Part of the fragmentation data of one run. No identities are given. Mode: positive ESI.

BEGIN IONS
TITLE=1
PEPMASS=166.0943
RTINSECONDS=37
77.039 12
78.043 3
79.055 6
91.055 16
93.072 4
94.079 2
95.051 13
102.053 2
103.056 100
104.060 19
105.046 12
106.050 2
107.053 3
118.069 3
120.084 64
121.087 7
END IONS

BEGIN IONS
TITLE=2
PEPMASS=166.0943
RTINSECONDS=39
77.040 13
79.055 6
80.047 2
91.055 18
93.072 11
95.050 17
103.056 100
104.061 10
105.046 17
107.052 3
118.067 5
119.075 4
120.084 73
121.088 12
END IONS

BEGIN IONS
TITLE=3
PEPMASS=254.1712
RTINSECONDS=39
98.062 7
125.074 11
154.079 2
167.120 16
168.125 4
193.094 4
194.132 7
195.115 100
196.117 18
209.052 2
END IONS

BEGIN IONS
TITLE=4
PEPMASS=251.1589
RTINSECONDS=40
98.069 8
125.071 13
134.042 7
137.040 8
154.081 6
165.062 8
167.120 29
178.126 12
194.994 5
195.116 100
234.958 7
237.132 7
END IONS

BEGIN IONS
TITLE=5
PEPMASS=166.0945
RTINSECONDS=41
50.994 3
55.922 3
72.046 3
77.038 9
79.052 8
91.056 20
92.060 8
93.073 15
95.053 13
96.056 3
103.056 100
104.060 8
105.047 16
107.045 5
118.067 3
119.081 5
120.083 88
121.090 10
129.049 2
134.833 3
144.082 2
END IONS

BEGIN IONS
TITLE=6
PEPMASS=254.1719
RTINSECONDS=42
84.065 3
97.074 2
98.059 4
99.056 3
125.073 6
140.109 2
154.071 3
166.136 2
167.120 27
168.122 4
194.134 3
195.115 100
196.117 9
197.118 2
220.115 2
237.134 4
238.137 3
END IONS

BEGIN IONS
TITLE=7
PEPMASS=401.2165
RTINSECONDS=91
70.032 7
72.084 6
146.063 7
149.067 7
155.088 23
156.089 5
170.053 6
173.097 9
188.069 7
195.136 9
205.084 12
234.069 7
245.099 5
272.171 6
284.119 10
302.133 100
303.137 15
304.153 9
307.106 8
318.059 7
END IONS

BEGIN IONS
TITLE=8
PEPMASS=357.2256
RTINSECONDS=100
84.089 5
86.102 14
110.073 7
116.071 4
130.051 16
131.056 4
132.057 4
133.107 4
147.080 27
148.080 7
157.015 8
181.099 6
183.163 5
188.078 4
203.132 4
211.143 6
212.150 5
218.058 4
227.104 19
242.045 5
243.107 6
244.130 100
245.144 6
247.133 6
259.104 6
272.140 6
305.188 6
341.176 5
END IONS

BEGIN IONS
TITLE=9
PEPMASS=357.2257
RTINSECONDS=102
70.066 5
86.095 6
98.062 2
101.077 2
120.039 3
130.051 15
147.077 29
148.069 2
170.070 2
183.140 5
196.117 2
227.108 9
228.103 7
235.104 2
244.133 100
245.136 7
288.160 2
290.156 2
308.090 2
314.986 2
339.199 2
341.223 2
END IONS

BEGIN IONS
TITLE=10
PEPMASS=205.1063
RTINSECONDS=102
66.037 6
91.060 6
99.857 8
115.057 66
116.064 6
117.065 14
118.068 100
119.070 6
127.052 8
128.052 7
130.068 27
131.070 5
132.082 20
142.069 32
143.074 87
144.085 55
145.002 6
145.063 7
146.061 97
147.065 29
155.104 6
159.097 10
162.054 9
170.064 29
188.072 33
189.085 6
END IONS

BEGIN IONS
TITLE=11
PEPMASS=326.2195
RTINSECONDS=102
70.063 25
86.097 13
98.069 5
110.073 5
116.076 19
125.105 8
148.034 7
158.985 8
181.056 5
183.141 11
186.116 5
190.041 4
196.108 4
211.140 7
213.126 100
214.048 4
214.133 9
215.132 5
239.030 4
257.035 7
259.134 4
284.086 10
308.179 6
END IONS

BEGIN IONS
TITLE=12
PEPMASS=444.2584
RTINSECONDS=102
70.063 7
84.044 6
86.105 7
136.049 6
140.075 24
147.074 6
167.086 6
168.076 8
169.134 10
173.134 5
184.109 14
185.093 23
185.170 9
188.086 6
194.096 12
195.038 5
202.121 18
203.123 8
212.108 13
213.089 13
215.139 100
216.148 9
230.116 31
231.110 6
244.134 19
309.165 6
316.186 10
363.098 6
END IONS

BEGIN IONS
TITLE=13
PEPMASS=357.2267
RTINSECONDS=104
70.063 10
72.090 2
84.045 4
86.099 10
97.036 2
125.112 2
130.053 15
147.077 45
148.078 4
183.154 9
188.069 2
198.128 3
210.927 2
227.104 21
244.131 100
245.132 11
247.127 3
END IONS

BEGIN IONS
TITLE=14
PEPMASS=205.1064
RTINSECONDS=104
77.042 4
91.055 4
92.060 5
105.069 4
115.056 36
116.062 12
117.061 20
118.069 54
119.071 16
127.059 3
129.071 4
130.070 14
131.079 7
132.082 11
142.071 29
143.075 66
144.082 34
145.086 5
146.062 100
147.064 12
148.997 3
159.093 21
160.086 7
170.063 37
171.060 3
188.072 14
189.076 4
190.059 3
END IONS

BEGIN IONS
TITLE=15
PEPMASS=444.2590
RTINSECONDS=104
70.068 13
118.091 5
129.064 5
138.087 5
139.092 6
140.071 21
141.076 5
147.078 5
153.105 8
166.095 5
168.081 8
184.111 32
185.098 16
185.171 7
188.075 6
202.127 17
212.108 12
213.096 13
215.142 100
217.140 6
227.107 9
230.116 71
231.128 7
244.135 15
252.093 6
264.133 6
289.050 6
292.124 7
END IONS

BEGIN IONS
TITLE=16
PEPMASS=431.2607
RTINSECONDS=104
70.067 15
116.071 7
123.053 9
132.064 10
142.115 9
144.086 7
146.063 60
169.132 13
181.096 7
185.083 10
186.099 10
187.150 15
188.071 53
205.097 19
207.063 7
209.094 12
215.139 8
217.119 100
218.096 8
227.110 9
235.094 24
244.124 9
254.111 9
275.187 10
302.144 9
318.168 14
332.154 19
397.164 9
END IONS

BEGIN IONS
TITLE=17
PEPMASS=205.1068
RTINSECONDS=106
84.048 2
91.055 27
104.059 3
105.067 7
115.056 32
116.055 5
117.062 30
118.069 100
119.074 9
128.052 4
130.067 23
131.073 5
132.083 29
133.083 3
134.094 2
140.048 4
142.068 23
143.075 68
144.082 40
145.083 3
146.061 77
147.069 12
155.064 6
159.095 15
170.062 17
171.069 3
188.073 16
189.067 2
END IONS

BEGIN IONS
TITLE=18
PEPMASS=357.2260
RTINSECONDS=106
98.062 4
116.072 9
130.054 14
139.054 4
147.079 30
148.082 5
158.022 3
167.130 3
169.099 5
180.071 4
180.139 5
181.090 4
183.152 9
187.109 4
188.083 7
195.073 3
198.132 6
208.103 5
211.152 5
212.132 3
226.112 3
227.105 20
228.110 3
244.133 100
245.137 16
246.132 5
264.062 4
282.166 3
END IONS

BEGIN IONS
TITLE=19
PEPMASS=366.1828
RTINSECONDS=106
91.054 9
93.047 6
110.068 6
130.051 8
136.078 59
146.071 5
150.072 6
157.102 7
166.060 12
169.090 5
185.090 8
203.107 100
204.109 8
205.110 10
217.068 9
234.128 8
235.126 12
251.150 7
253.142 6
258.037 6
261.118 7
279.143 10
281.075 7
290.112 6
299.094 6
312.175 10
332.357 9
348.193 6
END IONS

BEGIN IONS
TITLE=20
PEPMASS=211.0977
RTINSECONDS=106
139.054 5
140.056 8
144.075 3
149.106 4
154.081 4
168.071 100
169.073 4
181.081 3
182.086 8
183.093 39
184.096 3
192.076 4
193.076 3
196.066 41
197.073 9
END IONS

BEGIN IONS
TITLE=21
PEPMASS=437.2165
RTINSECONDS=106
70.066 15
136.083 33
147.061 9
164.072 6
184.113 5
188.074 18
189.070 8
190.081 9
197.126 9
199.073 8
203.106 100
204.107 14
205.118 6
207.117 26
208.137 10
213.126 15
229.158 12
233.134 8
239.089 5
244.132 10
297.135 6
317.150 5
326.215 5
334.172 7
373.186 5
END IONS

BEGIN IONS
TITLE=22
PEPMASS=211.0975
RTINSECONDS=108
80.053 3
110.073 4
129.064 4
138.132 8
140.056 6
142.060 4
146.048 4
148.865 2
156.065 4
166.068 4
167.064 6
168.071 100
169.079 9
179.058 4
181.072 11
182.086 5
183.092 46
184.102 8
192.068 3
193.076 6
196.066 48
197.069 13
END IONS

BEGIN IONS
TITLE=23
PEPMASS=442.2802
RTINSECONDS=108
70.070 7
86.100 6
109.072 3
126.112 3
133.063 8
147.077 6
148.119 3
166.103 3
173.133 5
185.167 3
188.073 3
195.074 3
199.109 4
205.099 7
212.048 3
213.094 15
227.099 3
230.118 100
231.120 10
239.059 3
244.128 17
299.083 2
302.133 3
314.143 3
329.192 4
357.201 3
377.682 3
403.412 4
END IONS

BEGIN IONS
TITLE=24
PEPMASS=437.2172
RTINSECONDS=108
70.066 8
115.091 11
132.079 8
136.077 49
146.063 17
155.080 11
155.159 8
156.089 8
158.127 8
159.090 22
164.121 10
189.085 8
190.076 8
191.106 12
194.140 8
203.105 100
207.116 24
229.161 7
230.114 13
233.154 7
239.158 8
244.132 8
262.118 8
284.054 9
328.145 8
336.144 10
341.117 8
394.146 11
END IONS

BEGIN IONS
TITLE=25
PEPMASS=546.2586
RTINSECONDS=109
70.067 5
119.084 5
148.060 3
157.099 8
158.105 5
167.086 5
168.089 4
170.080 3
185.093 31
186.095 5
187.110 22
203.106 6
213.123 4
215.138 12
217.090 7
230.117 8
235.093 48
236.095 5
239.099 3
268.138 3
272.161 4
296.126 5
314.136 7
316.186 10
332.146 100
333.149 8
334.745 3
343.180 4
END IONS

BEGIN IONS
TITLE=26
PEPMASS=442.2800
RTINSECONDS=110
70.065 12
86.098 12
133.061 5
147.080 6
169.140 2
173.131 3
185.092 3
185.167 13
200.145 2
213.090 26
227.105 3
230.117 100
231.117 10
244.132 13
END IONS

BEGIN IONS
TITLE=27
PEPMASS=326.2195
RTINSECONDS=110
70.067 11
71.065 2
87.100 3
98.059 2
116.073 9
117.076 2
126.055 3
167.155 5
180.051 2
183.153 7
190.031 8
211.149 2
213.127 100
214.134 13
227.111 2
230.147 3
235.105 2
END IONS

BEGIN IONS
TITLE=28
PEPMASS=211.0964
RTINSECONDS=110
144.075 2
167.065 6
168.071 100
169.073 16
181.080 3
182.085 5
183.094 38
184.096 6
196.066 57
197.067 8
END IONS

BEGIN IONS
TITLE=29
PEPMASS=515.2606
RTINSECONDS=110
70.064 4
84.083 5
127.090 13
129.093 7
130.051 5
141.103 4
148.068 4
155.088 15
183.155 4
186.128 39
197.134 6
205.078 6
214.125 5
215.141 8
230.137 4
244.132 9
245.124 4
252.154 4
284.133 4
302.138 100
303.140 19
304.139 4
311.174 5
312.155 4
326.124 5
333.102 4
339.178 5
435.162 4
END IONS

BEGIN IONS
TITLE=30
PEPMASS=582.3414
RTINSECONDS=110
70.064 4
84.081 6
101.076 3
129.104 58
130.105 4
169.132 3
195.089 3
212.100 3
215.142 100
216.153 5
223.074 6
226.159 7
240.132 27
241.134 6
254.151 3
272.119 3
325.224 5
326.185 3
333.164 4
343.237 12
344.231 8
350.188 3
351.168 13
368.193 11
465.245 19
466.241 5
483.258 4
537.317 3
END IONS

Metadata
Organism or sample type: Pseudomonas aeruginosa
Acquired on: microTOF LC
Preparation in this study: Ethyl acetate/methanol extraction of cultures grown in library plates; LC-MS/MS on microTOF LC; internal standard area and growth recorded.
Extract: ethyl acetate/methanol
Genotype: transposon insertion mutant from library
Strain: PA14
Title: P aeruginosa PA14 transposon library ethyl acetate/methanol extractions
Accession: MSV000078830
